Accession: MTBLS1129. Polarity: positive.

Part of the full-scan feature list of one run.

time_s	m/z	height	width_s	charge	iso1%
430	214.917	6.1e3	7	-	-
430	115.963	5.9e3	10	-	-
430	413.273	5.5e3	4	-	-
430	217.104	5.5e3	3	-	-
430	412.777	4.7e3	9	-	-
430	112.977	4.6e3	8	-	-
431	361.234	9.8e3	7	-	-
431	125.087	6.8e3	9	-	-
431	225.911	6.7e3	8	-	-
431	706.529	5.0e3	3	1	42
431	399.769	1.2e4	8	2	45
431	371.266	1.1e4	8	2	48
431	123.040	5.2e3	8	-	-
431	167.012	4.4e3	8	-	-
432	197.172	1.7e4	15	-	-
432	409.164	5.5e3	2	-	-
432	570.276	4.2e3	5	-	-
432	359.151	2.4e4	2	1	25
432	867.542	1.7e4	2	1	41
432	325.200	1.6e4	3	1	31
432	267.210	1.3e4	3	1	25
432	347.195	1.2e4	2	1	19
432	357.146	6.2e3	4	-	-
432	893.553	5.5e3	2	1	39
432	666.476	3.9e3	8	-	-
433	422.729	7.3e3	3	-	-
433	567.273	6.4e3	6	-	-
433	632.429	5.6e3	6	2	60
433	790.547	4.5e3	6	1	43
433	510.294	2.8e4	2	-	-
433	833.580	4.6e3	4	-	-
433	735.419	8.8e3	4	1	44
433	388.395	7.1e3	3	1	24
433	300.289	6.3e3	3	-	-
433	504.783	5.6e3	4	1	31
433	253.652	1.6e4	4	-	-
433	265.166	1.4e4	3	-	-
433	502.261	1.1e4	5	-	-
433	926.552	8.9e3	3	1	51
433	736.936	7.4e3	3	2	89
433	427.258	6.2e3	3	-	-
434	477.315	2.9e4	3	2	39
434	470.545	2.1e4	3	-	-
434	716.594	1.9e4	2	1	43
434	953.623	1.8e4	3	1	56
434	975.608	1.4e4	3	1	47
434	987.569	1.4e4	3	1	50
434	450.333	1.4e4	3	1	24
434	471.971	1.3e4	2	-	-
434	760.863	1.3e4	3	-	-
434	244.654	9.8e3	4	2	39
434	534.302	9.5e3	3	-	-
434	282.143	9.0e3	3	-	-
434	470.814	7.6e3	2	-	-
434	717.961	5.8e3	3	2	81
434	706.587	5.7e3	4	-	-
434	718.581	4.8e3	3	-	-
434	950.616	4.4e3	3	2	107
434	425.299	4.2e3	2	-	-
434	522.248	3.1e4	5	1	23
434	470.692	1.6e4	2	-	-
434	423.286	1.5e4	3	1	23
434	991.622	1.1e4	2	1	51
434	261.643	1.0e4	3	-	-
434	744.591	7.7e3	6	1	47
434	513.266	4.4e3	3	-	-
434	254.637	4.1e3	3	-	-
434	563.276	4.1e3	4	-	-
434	463.257	7.0e3	6	-	-
434	274.168	5.1e3	6	-	-
434	626.406	4.4e3	4	-	-
435	484.250	1.7e4	5	-	-
435	508.604	9.7e3	2	-	-
435	456.627	6.2e3	2	-	-
435	273.660	7.2e3	3	-	-
435	379.283	1.1e4	3	1	21
435	274.676	6.4e3	2	-	-
436	565.265	8.2e3	10	-	-
436	274.673	6.3e3	4	2	42
436	401.268	4.9e3	4	1	28
436	549.298	2.2e4	12	-	-
436	445.121	6.7e3	3	-	-
436	354.295	9.3e3	13	-	-
436	741.532	5.1e3	5	-	-
436	666.482	4.1e3	2	-	-
437	282.635	3.3e4	9	2	30
437	564.262	3.1e4	10	-	-
437	867.541	2.1e4	4	1	42
437	832.581	1.0e4	11	1	40
437	485.111	9.4e3	3	1	41
437	421.271	8.0e3	12	1	23
437	828.544	7.4e3	4	-	-
437	893.561	6.8e3	3	1	47
437	282.281	4.6e3	3	-	-
437	355.318	4.5e3	2	-	-
437	518.321	4.0e3	5	-	-
437	534.357	3.1e4	3	1	24
437	496.340	2.5e4	4	1	20
437	526.549	1.8e4	5	-	-
437	752.517	7.1e3	19	-	-
